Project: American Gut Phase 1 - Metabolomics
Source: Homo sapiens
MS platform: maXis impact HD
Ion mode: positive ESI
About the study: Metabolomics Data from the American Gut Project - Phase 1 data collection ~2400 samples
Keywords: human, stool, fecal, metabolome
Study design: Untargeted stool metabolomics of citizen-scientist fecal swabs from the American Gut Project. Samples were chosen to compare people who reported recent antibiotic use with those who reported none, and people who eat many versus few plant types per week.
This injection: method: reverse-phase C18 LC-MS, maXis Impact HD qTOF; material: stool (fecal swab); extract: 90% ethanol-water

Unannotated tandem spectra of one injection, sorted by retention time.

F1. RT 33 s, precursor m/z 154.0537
1. 154.0522|100
2. 136.0380|64
3. 130.9832|16
4. 137.0437|15
5. 107.0482|12
6. 85.0292|11
7. 109.0992|11
8. 108.0452|10
9. 125.0048|10
10. 142.9660|9
11. 136.9333|8
12. 135.0320|8
13. 139.9438|8
14. 132.0163|5

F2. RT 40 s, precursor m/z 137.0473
1. 137.0460|100
2. 122.0431|11
3. 110.0369|10
4. 113.0366|9
5. 128.9731|9
6. 100.0158|7
7. 119.9445|6
8. 82.0426|6
9. 119.0339|5
10. 117.9355|5

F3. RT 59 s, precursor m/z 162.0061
1. 144.9671|100
2. 157.9882|100
3. 137.0556|95
4. 77.0062|84
5. 116.0339|82
6. 149.0664|79
7. 137.9913|71
8. 125.9835|50
9. 115.9790|47

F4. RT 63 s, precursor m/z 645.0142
1. 220.0296|100
2. 535.9398|97
3. 632.1047|97
4. 561.8926|94
5. 557.4033|91
6. 336.7619|83
7. 558.7826|80
8. 183.1751|74
9. 376.7780|74
10. 578.5325|74
11. 360.0244|69
12. 596.8067|69
13. 622.0223|66
14. 408.7519|63
15. 504.8696|63
16. 287.9566|60
17. 581.9393|60
18. 258.0658|57

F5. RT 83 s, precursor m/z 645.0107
1. 645.0136|100
2. 582.9423|36
3. 538.0036|32
4. 603.0340|32
5. 337.9446|29
6. 514.3791|29
7. 367.9943|25
8. 628.6185|25
9. 550.9244|23
10. 367.0434|22
11. 597.9630|22
12. 541.7161|21
13. 509.0937|20
14. 625.8633|20
15. 265.0391|18
16. 394.8068|18
17. 547.9621|18
18. 203.9118|18

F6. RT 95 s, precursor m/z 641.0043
1. 503.4276|100
2. 520.0010|97
3. 335.2010|94
4. 396.0255|91
5. 407.8380|82
6. 271.2940|74
7. 602.0136|71
8. 621.1432|71
9. 296.0438|68
10. 411.1826|65
11. 520.9228|65
12. 478.2309|62
13. 534.9592|62
14. 624.7340|56
15. 641.0053|53
16. 520.8124|50

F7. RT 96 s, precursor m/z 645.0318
1. 645.0328|100
2. 470.8419|61
3. 620.9633|55
4. 558.7422|47
5. 361.1515|42
6. 433.9332|41
7. 360.0089|36
8. 459.0070|34
9. 633.7024|34
10. 498.4916|32
11. 254.9774|31
12. 542.8486|31
13. 371.1706|30
14. 401.2576|30
15. 409.0702|30
16. 534.9698|30
17. 575.1076|30
18. 354.7634|27

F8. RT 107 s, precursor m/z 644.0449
1. 602.0262|100
2. 536.3630|80
3. 443.4003|75
4. 411.3681|69
5. 226.2008|59
6. 558.9105|59
7. 596.9907|59
8. 382.6585|57
9. 357.1378|56
10. 580.9838|56
11. 274.0063|48
12. 272.9658|44
13. 558.4964|44
14. 191.0869|43
15. 383.1133|43
16. 448.0272|43
17. 259.1142|38
18. 606.1924|38

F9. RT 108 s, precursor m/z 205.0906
1. 188.0690|100
2. 146.0605|35
3. 144.0779|14
4. 159.0940|14
5. 189.0766|14
6. 84.9610|10
7. 163.9481|7
8. 143.0699|7
9. 182.9731|7
10. 158.9227|6
11. 159.0699|6
12. 133.0862|6
13. 127.9921|6
14. 186.9300|5
15. 132.0784|5
16. 149.1304|5
17. 180.9791|5
18. 187.9209|5

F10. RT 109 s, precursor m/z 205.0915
1. 188.0692|100
2. 146.0592|44
3. 144.0769|17
4. 170.0737|15
5. 126.0058|14
6. 159.9723|14
7. 189.0729|13
8. 145.9366|9
9. 132.0789|8
10. 144.0607|8
11. 164.9912|7
12. 115.0557|7
13. 140.1087|7
14. 187.9628|7
15. 133.0634|6
16. 176.0218|6
17. 187.1138|6
18. 186.8827|6

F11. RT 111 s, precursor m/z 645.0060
1. 384.1241|100
2. 213.1600|81
3. 645.0132|81
4. 387.1252|73
5. 448.4605|73
6. 323.9631|70
7. 455.9985|70
8. 486.9570|68
9. 508.1106|68
10. 313.9126|65
11. 582.0148|62
12. 576.7630|60
13. 553.9374|57
14. 339.2204|54
15. 485.0899|54
16. 622.0306|54
17. 387.0147|51
18. 547.6110|51

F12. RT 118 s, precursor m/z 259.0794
1. 173.9451|100
2. 240.1547|89
3. 158.0863|69
4. 86.1022|67
5. 242.9500|62
6. 205.1581|58
7. 129.0253|56
8. 214.0547|55
9. 176.1234|47
10. 196.1053|47
11. 217.9180|45
12. 226.8951|44
13. 237.1090|42
14. 135.9604|31

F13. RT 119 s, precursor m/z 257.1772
1. 239.1485|100
2. 89.0601|29
3. 133.0857|16
4. 240.1537|14
5. 177.1115|4

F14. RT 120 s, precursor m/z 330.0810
1. 311.0658|100
2. 293.0559|64
3. 249.0634|28
4. 294.0616|21
5. 312.0671|14
6. 265.0584|13
7. 192.0647|11
8. 295.0606|11
9. 313.0671|10
10. 267.0794|8
11. 193.0750|7
12. 155.0732|7
13. 203.0302|6
14. 327.8185|6
15. 221.0687|6
16. 307.1637|6
17. 196.0429|6
18. 289.8733|5

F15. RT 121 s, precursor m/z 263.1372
1. 261.1318|100
2. 263.1381|28
3. 200.0954|7
4. 107.0744|6
5. 157.0051|6
6. 146.0937|5
7. 250.1042|5
8. 214.0234|4
9. 146.0368|4
10. 167.0559|4
11. 114.9988|4
12. 221.0067|4
13. 248.1163|4

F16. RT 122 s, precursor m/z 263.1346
1. 261.1294|100
2. 263.1331|24
3. 175.0536|11
4. 86.0970|11
5. 95.0531|11
6. 251.1126|10
7. 175.0026|9
8. 176.0404|9
9. 190.9961|9
10. 245.0843|9
11. 206.9344|9
12. 217.0573|7
13. 132.1031|7
14. 167.0548|7
15. 132.0821|6
16. 144.0277|6
17. 198.9188|6
18. 207.0529|6

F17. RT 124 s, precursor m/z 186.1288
1. 163.1170|100
2. 145.1056|48
3. 181.1248|44
4. 163.9395|26
5. 181.9567|19
6. 75.0257|13
7. 157.0442|13
8. 179.0605|10
9. 128.0926|10
10. 154.0067|10
11. 93.0351|9
12. 90.9767|8
13. 136.9509|8
14. 79.0196|7
15. 127.0952|7
16. 168.9893|7
17. 115.9376|7
18. 161.0379|7

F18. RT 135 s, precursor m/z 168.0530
1. 168.0553|100
2. 84.9617|56
3. 126.0438|30
4. 143.9966|26
5. 89.0584|10
6. 125.9873|9
7. 163.0804|9
8. 138.9881|9
9. 148.0589|9
10. 151.0919|9
11. 162.0064|9
12. 139.9812|8
13. 144.9624|8
14. 135.0499|8
15. 148.9007|8
16. 123.0787|7
17. 105.0021|6
18. 154.9735|6

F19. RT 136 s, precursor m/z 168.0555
1. 168.0538|100
2. 84.9600|32
3. 148.0562|27
4. 104.0324|18
5. 124.9897|9
6. 158.0371|8
7. 130.0475|7
8. 109.0617|7
9. 119.0014|7
10. 126.0396|7
11. 108.9536|6
12. 125.9861|6
13. 155.0425|6
14. 139.0553|6
15. 102.9719|6
16. 132.9575|6
17. 80.9466|5
18. 150.9705|5

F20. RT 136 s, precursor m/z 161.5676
1. 126.0451|100
2. 139.0525|40
3. 157.0652|26
4. 148.0601|21
5. 100.9899|21
6. 149.0649|20
7. 144.0489|20
8. 137.0554|19
9. 117.0350|19
10. 118.0458|19
11. 83.0890|18
12. 98.9680|18
13. 97.9919|16
14. 159.0105|16
15. 151.0703|15
16. 138.0363|15
17. 145.0406|15
18. 89.0416|14

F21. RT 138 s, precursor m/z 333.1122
1. 333.1158|100
2. 331.1396|18
3. 300.0847|11
4. 317.1172|10
5. 252.0858|10
6. 301.0691|9
7. 235.1032|9
8. 128.1049|9
9. 134.0840|9
10. 179.0511|9
11. 193.0139|8
12. 122.0594|8
13. 249.0935|8
14. 297.0705|8
15. 169.0412|7
16. 188.1163|7
17. 217.0755|7
18. 271.1265|7

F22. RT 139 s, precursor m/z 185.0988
1. 163.1145|100
2. 181.1283|77
3. 127.0975|18
4. 145.0983|17
5. 138.9359|15
6. 163.9422|13
7. 90.9483|11
8. 107.0506|11
9. 167.0997|11
10. 75.0279|10
11. 97.9933|10
12. 128.9482|8
13. 135.0920|7
14. 181.0239|7
15. 178.9165|5

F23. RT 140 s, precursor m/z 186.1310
1. 163.1156|100
2. 181.1251|30
3. 186.1289|20
4. 163.9368|9
5. 127.0949|8
6. 139.0789|8
7. 148.1170|6
8. 140.0647|6
9. 159.9661|6
10. 126.0545|6
11. 129.0979|6
12. 97.9706|6
13. 177.0442|6
14. 143.9937|5
15. 99.0617|5
16. 146.0289|5
17. 133.1019|5
18. 161.9701|5

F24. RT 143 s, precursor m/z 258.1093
1. 240.1031|100
2. 258.1104|89
3. 241.1028|28
4. 196.1089|23
5. 212.1083|19
6. 194.0912|11
7. 169.0892|11
8. 120.0832|10
9. 213.1154|10
10. 165.0794|8
11. 135.1139|8
12. 163.0722|8
13. 216.9306|8
14. 171.0324|7
15. 197.1226|7
16. 225.0039|7
17. 85.1022|6
18. 195.9231|6

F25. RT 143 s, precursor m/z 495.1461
1. 495.1470|100
2. 376.4528|13
3. 375.1996|10
4. 323.0290|10
5. 363.1813|9
6. 491.7005|9
7. 83.0205|9
8. 236.0902|9
9. 261.1468|9
10. 262.1338|9
11. 218.0932|8
12. 322.9758|8
13. 113.0964|8
14. 215.0833|7
15. 470.1436|7
16. 330.1387|7
17. 447.2732|7
18. 225.9215|6

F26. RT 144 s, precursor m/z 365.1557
1. 363.1620|100
2. 365.1535|52
3. 363.2437|7
4. 319.1374|6
5. 346.1678|4

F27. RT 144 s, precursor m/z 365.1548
1. 363.1629|100
2. 365.1578|65
3. 305.1541|11
4. 231.0850|4
5. 320.1386|4
6. 196.9911|4
7. 347.3915|4

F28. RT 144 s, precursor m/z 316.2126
1. 102.0928|100
2. 115.0401|37
3. 299.0705|35
4. 281.0550|33
5. 300.0721|33
6. 123.1151|30
7. 152.1055|20
8. 287.0625|18
9. 307.9339|18
10. 103.0951|17
11. 115.0728|17
12. 263.1146|17
13. 297.0957|17
14. 301.1525|17
15. 99.0422|16
16. 114.0921|16
17. 199.1128|16
18. 84.0770|16

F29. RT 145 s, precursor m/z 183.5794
1. 161.0652|100
2. 139.0536|36
3. 145.0181|13
4. 126.0448|13
5. 159.9699|12
6. 163.0285|10
7. 148.0558|9
8. 120.0461|7
9. 135.0500|7
10. 153.0931|7
11. 123.0846|7
12. 125.0981|7
13. 138.1341|7
14. 117.0398|7
15. 174.0707|7
16. 137.0137|6
17. 130.9706|6
18. 131.9708|6

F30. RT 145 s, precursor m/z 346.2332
1. 327.2006|100
2. 89.0599|37
3. 133.0858|32
4. 328.2035|29
5. 177.1119|19
6. 344.2268|9
7. 329.2069|6
8. 283.1748|5
9. 239.1472|5
10. 134.0889|4

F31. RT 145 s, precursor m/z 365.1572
1. 363.1619|100
2. 365.1607|14
3. 305.1550|10

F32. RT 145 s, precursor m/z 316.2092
1. 316.2123|100
2. 102.0930|37
3. 213.0421|13
4. 115.0399|11
5. 299.0617|11
6. 159.1147|10
7. 157.0634|10
8. 163.0580|10
9. 109.0638|9
10. 123.1163|9
11. 184.1723|9
12. 244.1318|8
13. 276.1233|8
14. 81.0721|8
15. 129.0736|8
16. 257.1302|8
17. 266.0991|8
18. 282.1941|8

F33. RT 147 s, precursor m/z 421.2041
1. 421.2030|100
2. 336.0385|5
3. 201.0367|4
4. 419.2328|4
5. 419.1875|4
6. 394.1711|4
7. 121.0554|3
8. 291.0991|3
9. 292.8963|3
10. 231.0542|3
11. 301.0755|3
12. 332.8678|3
13. 403.1724|3
14. 273.0473|3
15. 297.0323|3
16. 384.2914|3
17. 167.0366|3
18. 285.9651|3

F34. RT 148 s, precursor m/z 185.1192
1. 163.1146|100
2. 181.1249|32
3. 145.1056|21
4. 164.1161|16
5. 79.0222|13
6. 127.0923|11
7. 185.1181|10
8. 75.0258|10
9. 161.9702|10
10. 99.0631|9
11. 181.0954|7
12. 83.0371|7
13. 123.0342|6
14. 163.0863|6
15. 146.9561|6
16. 167.0690|6
17. 132.0439|6
18. 103.0556|6

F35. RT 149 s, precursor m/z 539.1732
1. 539.1739|100
2. 419.2294|14
3. 420.2385|10
4. 91.0547|9
5. 271.0881|9
6. 239.0749|8
7. 453.4697|8
8. 177.1086|8
9. 194.9393|8
10. 400.8919|8
11. 82.0421|7
12. 298.1748|7
13. 313.0340|7
14. 254.1253|7
15. 334.0124|7
16. 259.0681|7
17. 266.1302|7
18. 226.9713|7

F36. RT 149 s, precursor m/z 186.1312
1. 163.1144|100
2. 164.1171|27
3. 181.1244|16
4. 145.1033|15
5. 186.1296|14
6. 127.0949|13
7. 95.0136|9
8. 75.0280|8
9. 122.9611|8
10. 181.0133|8
11. 87.0424|6
12. 127.0725|6
13. 173.0690|6
14. 119.9741|6
15. 181.9478|6
16. 108.0003|6
17. 129.0769|6
18. 163.0574|6

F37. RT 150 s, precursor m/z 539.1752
1. 539.1768|100
2. 419.2264|15
3. 227.1253|12
4. 91.0543|11
5. 343.0756|11
6. 271.0231|10
7. 422.2325|10
8. 165.0896|9
9. 322.9374|9
10. 300.1090|9
11. 349.0708|9
12. 535.7964|9
13. 435.2212|9
14. 450.1949|9
15. 506.2232|8
16. 199.1378|8
17. 523.8203|8
18. 260.9952|8

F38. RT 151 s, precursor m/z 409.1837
1. 407.1880|100
2. 409.1840|42
3. 265.0779|5
4. 283.0898|5

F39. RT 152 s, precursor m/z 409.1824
1. 407.1873|100
2. 409.1838|81
3. 265.0736|9
4. 363.1621|4

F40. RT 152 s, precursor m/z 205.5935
1. 161.0647|100
2. 183.0784|57
3. 174.0711|22
4. 163.0260|20
5. 145.0182|18
6. 189.0428|17
7. 184.0788|16
8. 148.0596|15
9. 139.0565|14
10. 181.0388|14
11. 199.0119|13
12. 115.0533|13
13. 173.0024|11
14. 88.9860|10
15. 160.0516|10
16. 113.1390|10
17. 202.0997|9
18. 121.0165|8

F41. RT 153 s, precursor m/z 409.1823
1. 407.1886|100
2. 409.1840|16
3. 349.1840|11

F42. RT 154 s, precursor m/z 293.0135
1. 293.0155|100
2. 258.0703|9
3. 109.1042|8
4. 276.0877|8
5. 223.0705|7
6. 225.1242|7
7. 129.0979|7
8. 175.0208|7
9. 237.0768|7
10. 234.0720|6
11. 169.0461|6
12. 232.1234|6
13. 193.0863|6
14. 245.0254|6
15. 275.0995|6
16. 123.0114|6
17. 171.9770|6
18. 193.1435|6

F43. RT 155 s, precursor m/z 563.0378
1. 293.0135|100
2. 481.2615|28
3. 294.0150|19
4. 295.0109|9
5. 311.0202|8
6. 271.0314|5
7. 156.0119|5
8. 295.1499|4
9. 544.1797|4
10. 482.2719|4

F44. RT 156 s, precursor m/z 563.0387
1. 293.0124|100
2. 481.2606|34
3. 294.0201|13
4. 271.0240|11
5. 272.0335|11
6. 435.3533|8
7. 120.0537|8
8. 116.0746|7
9. 306.0331|7
10. 482.1000|7
11. 222.0783|7
12. 445.9474|7
13. 135.0254|7
14. 199.9562|7
15. 142.9374|6
16. 177.1153|6
17. 196.8532|6
18. 264.9555|6

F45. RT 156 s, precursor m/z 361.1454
1. 361.1433|100
2. 120.0751|10
3. 121.0295|10
4. 154.0267|8
5. 239.0570|8
6. 201.1219|8
7. 264.9738|8
8. 317.1330|7
9. 271.0372|7
10. 304.1526|7
11. 159.0644|7
12. 238.0902|7
13. 251.0375|7
14. 339.0423|7
15. 290.1089|7
16. 337.9962|6
17. 160.9922|6
18. 341.0888|6

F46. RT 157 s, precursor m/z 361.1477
1. 361.1459|100
2. 300.3237|11
3. 84.0799|10
4. 194.9429|10
5. 245.1451|9
6. 293.0248|9
7. 278.1032|9
8. 248.0610|8
9. 321.0641|8
10. 294.1578|8
11. 95.0145|8
12. 298.0371|8
13. 228.9483|7
14. 169.0793|7
15. 232.0561|7
16. 313.1184|7
17. 317.1862|7
18. 188.0601|7

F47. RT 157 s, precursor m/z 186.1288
1. 163.1155|100
2. 181.1263|55
3. 186.1304|33
4. 145.1037|22
5. 164.1173|21
6. 127.0954|13
7. 75.0269|12
8. 89.0429|8
9. 135.9454|6
10. 81.0700|5
11. 128.0972|5
12. 146.0998|5
13. 123.0497|4

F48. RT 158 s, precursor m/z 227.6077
1. 183.0786|100
2. 205.0904|93
3. 161.0653|41
4. 207.0538|39
5. 145.0176|29
6. 163.0293|21
7. 139.0513|18
8. 193.0428|15
9. 225.0686|13
10. 138.0519|10
11. 189.0448|10
12. 150.0833|9
13. 205.0644|9
14. 124.9904|9
15. 174.0717|9
16. 209.1115|9
17. 223.1412|8
18. 151.8972|8

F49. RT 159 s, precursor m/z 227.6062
1. 205.0898|100
2. 161.0659|78
3. 207.0582|32
4. 183.0794|30
5. 163.0282|27
6. 189.0417|22
7. 181.0371|19
8. 206.0958|14
9. 225.0637|13
10. 139.0520|13
11. 181.9539|11
12. 89.0589|10
13. 219.0854|10
14. 145.0117|9
15. 180.0212|8
16. 209.0615|8
17. 161.0451|8
18. 133.0190|8

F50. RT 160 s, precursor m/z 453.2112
1. 451.2145|100
2. 453.2111|31
3. 393.2107|13

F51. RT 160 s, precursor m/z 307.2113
1. 307.2115|100
2. 171.0143|82
3. 137.0087|53
4. 223.1212|47
5. 121.0126|46
6. 153.0030|36
7. 289.1991|21
8. 239.1141|19
9. 155.0173|16
10. 152.8308|14
11. 257.0918|14
12. 145.0637|14
13. 157.0096|13
14. 271.7206|13
15. 224.1221|13
16. 227.1011|12
17. 302.0349|12
18. 201.0368|12

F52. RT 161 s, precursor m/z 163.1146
1. 163.1170|100
2. 149.0515|29
3. 139.0511|27
4. 135.1170|24
5. 132.0240|22
6. 137.0564|22
7. 144.0490|22
8. 146.0642|21
9. 145.1038|21
10. 138.0027|20
11. 77.0075|18
12. 107.0529|18
13. 109.1023|18
14. 145.8440|18
15. 84.9516|17
16. 157.0173|17
17. 75.0252|16
18. 110.0400|16

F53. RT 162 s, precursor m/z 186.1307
1. 163.1154|100
2. 181.1255|40
3. 75.0269|21
4. 145.1048|20
5. 186.1335|18
6. 182.1303|14
7. 127.0946|10
8. 164.1179|10
9. 135.0834|8
10. 103.0550|4

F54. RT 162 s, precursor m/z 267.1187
1. 267.1223|100
2. 136.0397|17
3. 81.0349|13
4. 117.0532|13
5. 244.1006|11
6. 259.0561|11
7. 133.0875|11
8. 136.0589|10
9. 196.0868|10
10. 257.0818|10
11. 247.0073|10
12. 122.9854|9
13. 133.0638|9
14. 204.0902|9
15. 86.0948|8
16. 193.0623|8
17. 191.0905|8
18. 243.1006|8

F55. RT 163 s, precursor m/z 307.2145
1. 307.2109|100
2. 171.0150|57
3. 137.0087|36
4. 153.0040|32
5. 121.0124|26
6. 155.0191|21
7. 223.1167|17
8. 224.1221|15
9. 289.1937|15
10. 240.1112|12
11. 138.0064|10
12. 213.1066|10
13. 299.1101|10
14. 133.0837|10
15. 192.0200|9
16. 109.0983|9
17. 153.0716|9
18. 132.9647|9

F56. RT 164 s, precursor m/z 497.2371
1. 497.2362|100
2. 495.2422|94
3. 495.1687|4

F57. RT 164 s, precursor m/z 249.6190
1. 227.1033|100
2. 233.0721|46
3. 207.0513|43
4. 163.0282|34
5. 189.0420|33
6. 161.0645|32
7. 183.0789|27
8. 89.0584|25
9. 145.0192|14
10. 196.0853|13
11. 205.0941|12
12. 225.0648|12
13. 247.7215|11
14. 243.1047|10
15. 181.0386|10
16. 161.0430|8
17. 239.0863|8
18. 206.0920|8

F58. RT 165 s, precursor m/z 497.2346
1. 495.2414|100
2. 497.2353|82
3. 437.2379|4

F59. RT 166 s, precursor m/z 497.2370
1. 495.2406|100
2. 497.2352|23
3. 437.2359|8

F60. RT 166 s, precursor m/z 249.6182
1. 227.1018|100
2. 207.0582|66
3. 163.0273|60
4. 161.0669|38
5. 205.0865|34
6. 183.0769|31
7. 196.0841|31
8. 89.0594|28
9. 208.0587|19
10. 175.0032|18
11. 205.1268|16
12. 233.0748|16
13. 154.0450|15
14. 174.0706|14
15. 181.0444|13
16. 98.9749|13
17. 139.0120|13
18. 194.0365|12
